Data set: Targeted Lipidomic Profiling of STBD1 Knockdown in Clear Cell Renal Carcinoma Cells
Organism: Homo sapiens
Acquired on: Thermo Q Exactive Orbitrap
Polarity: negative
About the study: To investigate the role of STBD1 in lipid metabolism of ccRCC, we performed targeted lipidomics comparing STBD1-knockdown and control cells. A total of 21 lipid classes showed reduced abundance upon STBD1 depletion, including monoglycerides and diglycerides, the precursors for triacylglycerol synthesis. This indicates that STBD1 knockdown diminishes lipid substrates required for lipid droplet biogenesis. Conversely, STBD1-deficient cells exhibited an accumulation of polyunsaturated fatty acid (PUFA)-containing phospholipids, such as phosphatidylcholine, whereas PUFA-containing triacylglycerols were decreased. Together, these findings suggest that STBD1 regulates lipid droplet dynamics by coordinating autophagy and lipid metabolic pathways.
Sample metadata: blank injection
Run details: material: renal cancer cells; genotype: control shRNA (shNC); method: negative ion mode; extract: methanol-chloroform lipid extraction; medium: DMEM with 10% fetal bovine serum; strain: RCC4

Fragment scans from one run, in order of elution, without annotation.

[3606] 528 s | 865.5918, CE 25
112.9844: 999

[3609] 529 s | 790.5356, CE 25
227.2021: 114 / 241.2177: 319 / 253.2169: 155 / 255.2346: 78 / 269.2493: 72 / 281.2487: 779 / 288.2930: 172 / 289.2964: 125 / 295.2632: 86 / 329.2487: 999 / 478.2959: 73 / 730.5401: 237 / 738.5874: 114 / 790.5339: 167

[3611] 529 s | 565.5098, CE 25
110.1098: 932 / 133.9419: 915 / 408.8626: 999 / 445.8791: 932 / 457.1354: 893 / 498.0130: 909

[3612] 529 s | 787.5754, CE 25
152.9949: 45 / 168.0428: 42 / 199.8294: 22 / 225.1908: 23 / 241.2172: 380 / 281.2481: 34 / 283.2643: 33 / 284.2682: 25 / 288.2925: 999 / 420.2624: 26 / 466.2962: 48 / 685.7596: 23 / 700.4907: 32 / 737.5844: 385

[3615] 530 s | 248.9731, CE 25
112.9846: 6 / 248.9731: 999

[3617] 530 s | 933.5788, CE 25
112.9843: 999 / 180.9725: 62

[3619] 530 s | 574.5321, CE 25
105.9055: 227 / 132.0572: 223 / 224.1415: 203 / 409.3541: 214 / 528.5283: 999

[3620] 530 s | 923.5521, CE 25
102.9554: 999 / 112.9843: 145 / 115.8662: 47 / 230.2218: 55 / 261.2449: 52

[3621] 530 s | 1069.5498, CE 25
112.9843: 999 / 180.9728: 152 / 225.2619: 45 / 248.9607: 264 / 298.7505: 59 / 303.3441: 50 / 698.4251: 49 / 760.7617: 55

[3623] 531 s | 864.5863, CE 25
112.9843: 999 / 123.9839: 47 / 261.1346: 41 / 270.7886: 37 / 370.0391: 44 / 440.4987: 48 / 468.3909: 59

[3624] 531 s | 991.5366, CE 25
102.9554: 999 / 158.0261: 110 / 581.0736: 155 / 581.1517: 265

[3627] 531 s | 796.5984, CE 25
168.0425: 23 / 241.2171: 353 / 287.2863: 999 / 466.2943: 60 / 736.5762: 394

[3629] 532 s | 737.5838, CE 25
168.0424: 26 / 241.2171: 357 / 288.2925: 999 / 466.2932: 44 / 737.5829: 138

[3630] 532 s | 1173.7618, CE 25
79.8720: 45 / 160.9600: 49 / 257.1552: 177 / 459.2414: 62 / 497.0348: 54 / 508.1073: 53 / 1068.0938: 63 / 1173.7605: 999

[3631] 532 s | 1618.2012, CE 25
84.5065: 23 / 97.4776: 139 / 112.9844: 999 / 154.4147: 23 / 241.2180: 38 / 248.3165: 25 / 288.2632: 25 / 288.2934: 104 / 309.8268: 28 / 361.0857: 24 / 400.0222: 27 / 460.7058: 30 / 563.1024: 26 / 737.5826: 61

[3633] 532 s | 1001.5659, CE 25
112.9844: 999 / 124.0840: 22 / 126.9279: 22 / 166.1527: 24 / 180.9726: 84 / 186.9386: 22 / 248.9610: 61 / 371.0953: 23 / 610.3231: 29

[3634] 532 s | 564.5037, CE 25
91.4314: 245 / 94.5547: 215 / 97.4758: 999 / 99.1527: 219 / 105.5218: 217 / 198.5919: 226 / 268.2210: 237 / 511.4787: 248

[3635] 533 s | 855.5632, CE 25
97.4794: 45 / 102.9554: 999 / 106.4115: 42 / 164.3919: 33 / 303.8719: 38 / 358.5398: 35 / 511.3693: 33

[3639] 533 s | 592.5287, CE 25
92.4201: 212 / 97.4780: 999 / 99.6897: 230 / 129.9905: 223 / 141.2962: 214 / 216.2214: 220 / 264.0210: 201

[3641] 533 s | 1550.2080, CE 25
81.9554: 51 / 97.4785: 59 / 168.0421: 23 / 241.2171: 380 / 287.2870: 41 / 288.2597: 34 / 288.2926: 999 / 289.2971: 21 / 466.2925: 64 / 736.5776: 23 / 737.5835: 831 / 738.5840: 26

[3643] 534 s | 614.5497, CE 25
84.0071: 999 / 112.0349: 326 / 124.9333: 352 / 164.0141: 391 / 364.0651: 362

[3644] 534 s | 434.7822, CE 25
93.6059: 386 / 97.4757: 999 / 105.3974: 350 / 128.3987: 298 / 213.5400: 340 / 230.5798: 423 / 327.2643: 401

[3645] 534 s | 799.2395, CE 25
168.0426: 33 / 224.0690: 22 / 241.2171: 413 / 242.2204: 314 / 243.2234: 83 / 288.2927: 999 / 289.2960: 891 / 290.2990: 311 / 466.2935: 33 / 467.2978: 57 / 468.3006: 41 / 737.5827: 26 / 738.5867: 123 / 739.5895: 591

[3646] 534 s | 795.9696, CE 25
241.2168: 398 / 286.2801: 130 / 287.2864: 999 / 466.2950: 85 / 735.5664: 53 / 736.5789: 421

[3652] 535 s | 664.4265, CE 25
103.9184: 827 / 122.8928: 208 / 149.9041: 574 / 175.9200: 469 / 364.9091: 214 / 373.1486: 346 / 377.1432: 537 / 393.2021: 343 / 449.4966: 219 / 566.6199: 227 / 572.4150: 268 / 605.0269: 267 / 618.4223: 382 / 664.4183: 999

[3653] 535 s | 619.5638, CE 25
89.0229: 999 / 173.0538: 135 / 345.1803: 140 / 387.8904: 144 / 471.7139: 180 / 548.6656: 162 / 601.0421: 160

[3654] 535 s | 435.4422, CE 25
75.0014: 848 / 118.9196: 952 / 122.1431: 999 / 153.9986: 982

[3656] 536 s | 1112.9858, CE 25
137.9070: 85 / 157.0474: 90 / 162.9918: 79 / 183.0273: 82 / 375.9456: 106 / 690.9924: 113 / 785.9089: 92 / 889.0066: 98 / 1112.9867: 999

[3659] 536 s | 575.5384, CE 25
84.8982: 54 / 159.9381: 65 / 159.9862: 57 / 266.2488: 216 / 270.2819: 62 / 443.7053: 63 / 529.5333: 999 / 529.6076: 99

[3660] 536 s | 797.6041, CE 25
81.9552: 24 / 168.0423: 23 / 241.2170: 320 / 287.2865: 20 / 288.2926: 999 / 466.2935: 42 / 737.5831: 342

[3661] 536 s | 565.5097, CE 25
97.4799: 999 / 250.9720: 675 / 258.4831: 654 / 328.5963: 622

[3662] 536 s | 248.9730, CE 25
248.9193: 7 / 248.9731: 999 / 249.0266: 7

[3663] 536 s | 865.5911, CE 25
112.9844: 999

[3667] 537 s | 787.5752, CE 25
81.9552: 24 / 168.0418: 24 / 191.0798: 20 / 241.2175: 343 / 281.2491: 30 / 288.2601: 24 / 288.2926: 999 / 288.3172: 21 / 466.2928: 60 / 737.5837: 389

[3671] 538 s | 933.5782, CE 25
112.9844: 999 / 180.9722: 62

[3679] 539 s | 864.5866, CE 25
89.0956: 60 / 112.9844: 999 / 154.8782: 52 / 269.9780: 53 / 308.7626: 57 / 387.2877: 55 / 417.9127: 54

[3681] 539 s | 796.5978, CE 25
168.0426: 27 / 241.2171: 366 / 287.2864: 999 / 466.2946: 61 / 736.5768: 373

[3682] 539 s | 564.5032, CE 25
97.4747: 808 / 97.4813: 999 / 99.7179: 369 / 106.8085: 301 / 162.3619: 318 / 225.2963: 354 / 242.1923: 336 / 250.7085: 310 / 258.7279: 334 / 287.4581: 339

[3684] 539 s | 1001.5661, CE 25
112.9843: 999 / 180.9724: 85 / 248.9600: 63 / 927.8597: 20

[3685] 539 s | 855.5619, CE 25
102.9556: 999 / 224.0703: 40 / 227.0479: 40 / 259.7881: 34 / 281.2481: 222 / 282.2518: 148 / 288.2926: 52 / 305.2490: 338 / 306.2517: 249 / 641.3160: 37 / 795.5671: 219

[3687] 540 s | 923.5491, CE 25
90.0757: 44 / 102.9555: 999 / 107.8717: 43 / 112.9842: 241 / 169.1671: 42 / 170.9434: 78 / 231.0562: 49 / 492.9140: 62

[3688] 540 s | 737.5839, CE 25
168.0422: 31 / 227.2013: 124 / 228.2046: 49 / 241.2171: 321 / 288.2926: 999 / 466.2921: 40 / 677.5295: 66 / 737.5837: 150

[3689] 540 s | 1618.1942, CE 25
79.3888: 111 / 84.4202: 95 / 85.2235: 116 / 97.4756: 317 / 112.9843: 999 / 177.2167: 114 / 231.6441: 107 / 245.3255: 130 / 264.3573: 123 / 288.2913: 128 / 305.2419: 126 / 328.5332: 128 / 680.0339: 135 / 737.5814: 190

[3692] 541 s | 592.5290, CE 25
284.1343: 932 / 441.4199: 978 / 458.0250: 944 / 489.2474: 943 / 552.6861: 959 / 574.5612: 999

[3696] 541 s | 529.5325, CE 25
117.1463: 32 / 223.2063: 124 / 240.2328: 172 / 241.2174: 119 / 244.2655: 230 / 266.2492: 611 / 270.2811: 159 / 282.2440: 105 / 293.0053: 42 / 431.1947: 34 / 481.5132: 47 / 497.5068: 85 / 499.5233: 114 / 529.5330: 999

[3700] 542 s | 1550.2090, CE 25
89.0985: 130 / 97.4784: 613 / 106.9122: 100 / 204.5977: 124 / 241.2166: 255 / 288.2922: 999 / 602.1036: 146 / 737.5772: 667 / 955.1419: 152

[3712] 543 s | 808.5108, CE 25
200.1147: 122 / 279.2332: 999 / 281.2491: 627 / 334.1099: 144 / 507.5136: 156 / 621.4601: 120 / 740.5195: 452

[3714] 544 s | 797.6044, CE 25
81.9551: 24 / 168.0424: 22 / 241.2171: 326 / 288.2926: 999 / 466.2935: 57 / 737.5831: 350

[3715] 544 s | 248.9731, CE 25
112.9844: 8 / 248.9731: 999

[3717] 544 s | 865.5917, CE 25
112.9844: 999

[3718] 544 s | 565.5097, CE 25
97.4786: 999 / 99.5291: 207 / 148.5188: 196 / 206.3313: 208 / 231.1037: 231 / 273.2572: 205 / 320.6367: 222 / 540.1042: 248

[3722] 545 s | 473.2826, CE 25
90.6681: 73 / 97.4757: 211 / 174.3300: 59 / 284.9997: 63 / 352.8446: 70 / 473.2822: 999

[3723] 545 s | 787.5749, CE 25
149.8462: 51 / 241.2167: 380 / 254.8364: 44 / 283.2624: 67 / 288.2925: 999 / 466.2918: 89 / 474.2551: 40 / 521.2795: 50 / 581.1038: 102 / 581.1879: 98 / 584.6484: 47 / 737.5811: 344

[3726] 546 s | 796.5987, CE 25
135.1053: 23 / 168.0428: 27 / 241.2164: 310 / 287.2863: 999 / 466.2927: 57 / 554.5982: 26 / 736.5760: 397

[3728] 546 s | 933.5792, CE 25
112.9844: 999 / 180.9722: 42

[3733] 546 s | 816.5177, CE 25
84.0630: 54 / 168.0428: 66 / 189.1693: 33 / 253.2161: 57 / 267.2330: 943 / 281.2486: 999 / 283.2434: 103 / 293.2500: 46 / 303.2336: 71 / 327.2337: 221 / 420.2887: 45 / 438.2987: 57 / 748.5292: 194 / 756.5542: 599

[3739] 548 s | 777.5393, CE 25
241.2166: 289 / 253.2173: 32 / 254.2202: 21 / 288.2593: 28 / 288.2927: 999 / 438.2629: 63 / 709.5518: 398 / 777.5447: 23

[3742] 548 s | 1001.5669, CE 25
112.9844: 999 / 152.9233: 40 / 158.1724: 39 / 180.9725: 84 / 220.7730: 42 / 248.9602: 65 / 307.2337: 49 / 322.3600: 46 / 341.2133: 41 / 342.9521: 43 / 395.3508: 43 / 431.8677: 37 / 865.5635: 51

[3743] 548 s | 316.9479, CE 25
91.7165: 45 / 97.4787: 252 / 112.9844: 999 / 137.0751: 38 / 215.5311: 42 / 230.4059: 43 / 276.4397: 45

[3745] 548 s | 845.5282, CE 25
92.9259: 57 / 112.9840: 130 / 119.0500: 45 / 168.9591: 45 / 241.2175: 308 / 262.2390: 43 / 288.2927: 999 / 401.7408: 43 / 581.1871: 63 / 709.5519: 673 / 777.5442: 94 / 777.6783: 48 / 780.0482: 48

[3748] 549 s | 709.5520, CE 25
140.0108: 32 / 241.2171: 332 / 288.2927: 999 / 438.2629: 46 / 709.5516: 170

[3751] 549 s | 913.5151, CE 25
92.9262: 92 / 102.9552: 76 / 112.9842: 459 / 159.8137: 65 / 241.2176: 293 / 288.2921: 999 / 360.4432: 74 / 455.7113: 72 / 560.0103: 80 / 584.1356: 81 / 709.5494: 646 / 793.1893: 80

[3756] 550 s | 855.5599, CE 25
102.9554: 999 / 255.2320: 129 / 281.2496: 254 / 305.2485: 221 / 306.2530: 314 / 581.1099: 213 / 581.2009: 303 / 795.5729: 288

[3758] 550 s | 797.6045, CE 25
81.9552: 25 / 168.0422: 28 / 241.2171: 325 / 288.2926: 999 / 466.2943: 48 / 737.5829: 374

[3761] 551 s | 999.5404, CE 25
95.9534: 51 / 108.9344: 44 / 152.9952: 51 / 177.1076: 39 / 223.0010: 50 / 241.0120: 190 / 281.2487: 185 / 283.2640: 136 / 419.2578: 70 / 546.8898: 42 / 581.3087: 124 / 661.5356: 42 / 862.1497: 45 / 863.5653: 999

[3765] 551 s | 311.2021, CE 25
149.0967: 138 / 174.9555: 331 / 186.9317: 45 / 192.1070: 52 / 311.1994: 999

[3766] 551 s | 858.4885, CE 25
112.9840: 138 / 239.8161: 39 / 259.2426: 75 / 303.2328: 999 / 436.2827: 147 / 556.5822: 47 / 722.5134: 537 / 756.3264: 46

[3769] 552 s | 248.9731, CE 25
112.9843: 7 / 248.9731: 999

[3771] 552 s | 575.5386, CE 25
89.7566: 245 / 97.4770: 999 / 108.8859: 229 / 122.8059: 223 / 131.1691: 217 / 143.2455: 206 / 540.1115: 246

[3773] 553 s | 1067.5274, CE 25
88.8843: 59 / 152.1408: 65 / 218.8389: 59 / 241.0114: 130 / 281.2498: 58 / 283.2647: 145 / 330.9804: 127 / 398.9685: 218 / 419.2568: 67 / 526.7114: 64 / 581.3032: 119 / 863.5657: 999 / 885.0434: 73

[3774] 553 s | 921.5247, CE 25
114.1539: 81 / 114.8526: 90 / 173.9967: 88 / 241.0117: 257 / 283.2639: 114 / 580.2510: 131 / 702.3430: 112 / 853.4736: 130 / 863.5668: 999

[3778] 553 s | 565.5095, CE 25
81.6967: 885 / 96.2108: 886 / 97.4771: 999 / 202.9010: 991 / 216.6690: 775 / 334.2653: 808

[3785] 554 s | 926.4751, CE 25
112.9842: 341 / 259.2437: 65 / 303.2329: 999 / 389.4152: 68 / 436.2839: 126 / 644.5410: 71 / 694.1426: 70 / 722.5118: 725 / 790.5004: 108

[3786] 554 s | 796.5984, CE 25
241.2171: 220 / 267.2327: 176 / 287.2865: 999 / 736.5750: 336

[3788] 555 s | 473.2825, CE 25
77.1960: 34 / 97.4772: 48 / 99.0181: 38 / 118.2394: 37 / 457.8087: 43 / 473.2821: 999

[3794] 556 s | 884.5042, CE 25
110.9989: 53 / 112.9842: 257 / 213.1869: 56 / 220.9178: 53 / 274.7703: 47 / 300.8159: 52 / 303.2334: 336 / 315.7226: 60 / 329.2491: 999 / 436.2830: 148 / 536.0472: 55 / 582.9552: 56 / 748.5280: 739 / 816.5183: 79

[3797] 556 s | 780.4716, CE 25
142.9505: 104 / 259.2433: 120 / 303.2331: 999 / 412.7214: 101 / 430.8149: 115 / 436.2873: 135 / 722.5106: 374 / 780.4736: 286

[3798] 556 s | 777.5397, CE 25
80.9435: 93 / 119.0214: 78 / 184.8397: 76 / 190.8159: 84 / 241.2174: 290 / 253.2166: 93 / 254.2207: 94 / 288.2929: 999 / 438.2614: 102 / 709.5536: 257 / 717.5846: 199

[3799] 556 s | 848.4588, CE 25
102.9553: 306 / 165.8158: 216 / 189.0528: 217 / 303.2329: 999 / 330.2337: 225 / 515.6520: 219 / 540.4236: 252 / 722.5118: 531 / 780.4730: 702 / 824.0401: 250

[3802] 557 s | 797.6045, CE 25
81.9552: 29 / 168.0423: 26 / 241.2171: 365 / 288.2926: 999 / 466.2945: 55 / 737.5832: 409

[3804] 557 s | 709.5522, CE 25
140.0110: 39 / 241.2169: 400 / 287.2861: 24 / 288.2603: 37 / 288.2927: 999 / 288.3177: 28 / 397.7537: 22 / 420.2563: 24 / 438.2645: 35 / 529.8185: 21 / 709.5529: 154

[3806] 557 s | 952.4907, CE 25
78.1085: 107 / 112.9844: 673 / 124.1627: 93 / 135.0130: 97 / 257.7762: 112 / 303.2323: 466 / 329.2488: 852 / 748.5289: 999 / 816.5197: 185 / 825.1647: 111

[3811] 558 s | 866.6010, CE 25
112.9844: 999 / 137.1242: 81 / 148.9040: 75 / 152.9268: 84 / 202.1900: 70 / 210.1543: 79 / 316.1283: 71 / 426.3793: 78 / 526.2417: 71 / 559.6462: 77 / 580.9451: 114

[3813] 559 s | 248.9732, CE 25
112.9843: 9 / 248.9731: 999

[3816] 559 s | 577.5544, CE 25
87.9879: 221 / 113.9250: 183 / 120.0145: 189 / 203.7618: 187 / 296.2792: 200 / 301.9956: 196 / 513.3730: 204 / 531.5497: 999

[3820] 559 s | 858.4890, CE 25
100.0527: 80 / 112.9840: 276 / 303.2334: 999 / 436.2867: 111 / 585.0673: 97 / 722.5138: 622

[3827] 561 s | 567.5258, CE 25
76.0190: 305 / 97.4747: 769 / 97.4815: 999 / 101.7320: 284 / 230.5004: 379

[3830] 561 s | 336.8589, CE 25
81.1916: 319 / 82.8498: 296 / 97.4753: 999 / 97.4820: 768 / 120.2812: 375 / 124.1758: 349 / 271.6997: 330 / 281.1954: 356

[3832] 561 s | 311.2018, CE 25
109.0049: 69 / 116.1252: 64 / 146.9599: 115 / 147.0764: 62 / 149.0961: 188 / 174.9554: 806 / 311.1991: 999

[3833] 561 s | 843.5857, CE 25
112.9843: 999 / 224.0920: 79 / 329.2488: 186 / 330.2520: 137 / 581.1706: 267 / 715.5779: 110 / 775.5424: 90

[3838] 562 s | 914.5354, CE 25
92.0998: 22 / 102.9551: 23 / 112.9844: 999 / 180.9714: 48 / 348.0117: 25 / 388.2335: 28 / 514.3649: 24 / 848.2974: 25
